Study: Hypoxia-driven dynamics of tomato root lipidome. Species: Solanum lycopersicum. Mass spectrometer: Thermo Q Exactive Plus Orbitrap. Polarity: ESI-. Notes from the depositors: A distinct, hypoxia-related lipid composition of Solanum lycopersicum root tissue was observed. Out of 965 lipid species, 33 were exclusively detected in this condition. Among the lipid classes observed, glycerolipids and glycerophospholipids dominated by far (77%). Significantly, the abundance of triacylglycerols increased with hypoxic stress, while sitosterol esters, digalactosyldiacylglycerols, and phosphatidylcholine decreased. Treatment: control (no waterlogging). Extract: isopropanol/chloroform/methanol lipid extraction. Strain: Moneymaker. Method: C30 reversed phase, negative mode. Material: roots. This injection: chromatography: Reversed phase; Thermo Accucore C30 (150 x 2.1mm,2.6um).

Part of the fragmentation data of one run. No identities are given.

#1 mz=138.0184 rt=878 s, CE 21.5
68.9236:999 138.0184:639 108.0203:95 97.2690:52 97.2640:51 78.3539:38 52.5335:36 58.8694:36 64.7674:35 55.8587:35

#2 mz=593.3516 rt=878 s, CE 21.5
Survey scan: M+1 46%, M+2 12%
158.9744:999 115.9193:400 100.9321:102 400.9465:63 458.3298:61 65.0260:52 248.9530:47

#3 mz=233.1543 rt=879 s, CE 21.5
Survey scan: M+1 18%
233.1543:999 71.1196:58 188.9412:38 71.1162:20 71.1229:18 134.3586:17 73.8852:16 84.6295:16 138.5637:15 71.1139:15

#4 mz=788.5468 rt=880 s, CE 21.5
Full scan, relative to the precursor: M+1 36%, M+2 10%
788.5473:999 281.2483:657 255.2328:128 621.1410:71 199.1246:64 60.0851:61 300.9444:58 93.9487:58

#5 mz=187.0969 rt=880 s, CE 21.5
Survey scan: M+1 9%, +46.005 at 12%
187.0969:999 125.0960:463 159.8928:171 158.8915:142 143.8977:125 113.9249:125 142.8970:76 99.9245:74 98.9373:50 163.2107:47

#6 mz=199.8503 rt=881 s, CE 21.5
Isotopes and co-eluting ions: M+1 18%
199.8502:999 99.9244:69 156.8940:40

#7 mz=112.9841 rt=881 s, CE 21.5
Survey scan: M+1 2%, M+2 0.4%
68.9942:999 112.9841:100

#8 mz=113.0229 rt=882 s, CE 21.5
68.9942:999

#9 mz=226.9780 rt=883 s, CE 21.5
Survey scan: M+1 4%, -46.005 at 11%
112.9841:999 68.9941:81 70.8152:42 70.8109:34

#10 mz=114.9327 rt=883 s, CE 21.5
114.9326:999 99.9243:639 68.9942:343 97.9298:105

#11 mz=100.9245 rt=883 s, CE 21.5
100.9245:999 68.0672:21 84.9992:21 68.9469:19

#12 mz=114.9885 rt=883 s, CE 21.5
99.9243:999 68.9942:305 97.9299:126 99.8795:27 86.9799:22

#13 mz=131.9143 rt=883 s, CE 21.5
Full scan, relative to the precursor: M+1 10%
115.9193:999 99.9244:119 71.0596:76 100.9321:39

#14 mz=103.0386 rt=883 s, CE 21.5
57.0330:999 100.9243:319 59.0486:262 103.0383:192

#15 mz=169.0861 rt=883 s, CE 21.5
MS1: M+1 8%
125.0958:999 169.0854:377 71.0489:86 61.0490:52 131.1739:49

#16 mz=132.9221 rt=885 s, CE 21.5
115.9193:999 132.9221:210 100.9321:55 116.9197:36

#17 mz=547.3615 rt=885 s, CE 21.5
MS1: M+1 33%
112.9842:999 68.9942:96

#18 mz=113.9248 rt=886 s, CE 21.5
113.9249:999 68.9942:893 69.9975:836 97.9301:116 59.0485:25

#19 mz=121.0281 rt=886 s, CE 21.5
121.0281:999 71.1183:112 71.1130:69 71.1216:45 94.1856:38

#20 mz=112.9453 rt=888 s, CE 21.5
68.9942:999

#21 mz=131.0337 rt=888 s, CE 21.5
113.9248:999 99.9242:413 87.0435:336 131.0336:185 85.0645:147 64.9994:77 68.9992:71

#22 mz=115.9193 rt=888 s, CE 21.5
115.9193:999 99.9243:105 69.9300:28 69.9341:10 97.9300:6

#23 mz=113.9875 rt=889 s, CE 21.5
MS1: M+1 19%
68.9942:999 69.9975:946 68.9243:658 113.9878:184 97.9300:133 57.0331:38 109.9047:20

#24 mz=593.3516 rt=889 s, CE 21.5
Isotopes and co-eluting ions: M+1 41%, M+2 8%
158.9744:999 115.9193:404 100.9321:130

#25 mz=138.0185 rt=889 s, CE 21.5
138.0184:999 69.9924:321 69.9882:186 108.0204:76 117.0903:52

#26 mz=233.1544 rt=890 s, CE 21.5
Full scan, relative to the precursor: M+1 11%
233.1544:999 188.9412:49 212.8647:22 207.0217:22

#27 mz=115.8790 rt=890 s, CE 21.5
99.9243:999 70.9716:126

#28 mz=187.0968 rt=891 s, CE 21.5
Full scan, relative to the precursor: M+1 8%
187.0969:999 125.0956:380 158.8921:207 159.8927:194 143.8975:156 142.8968:132 113.9247:98 115.9194:88 126.0994:62

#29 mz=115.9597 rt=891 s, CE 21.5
99.9243:999 115.9561:53

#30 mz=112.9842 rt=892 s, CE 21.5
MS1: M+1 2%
68.9942:999 112.9842:93
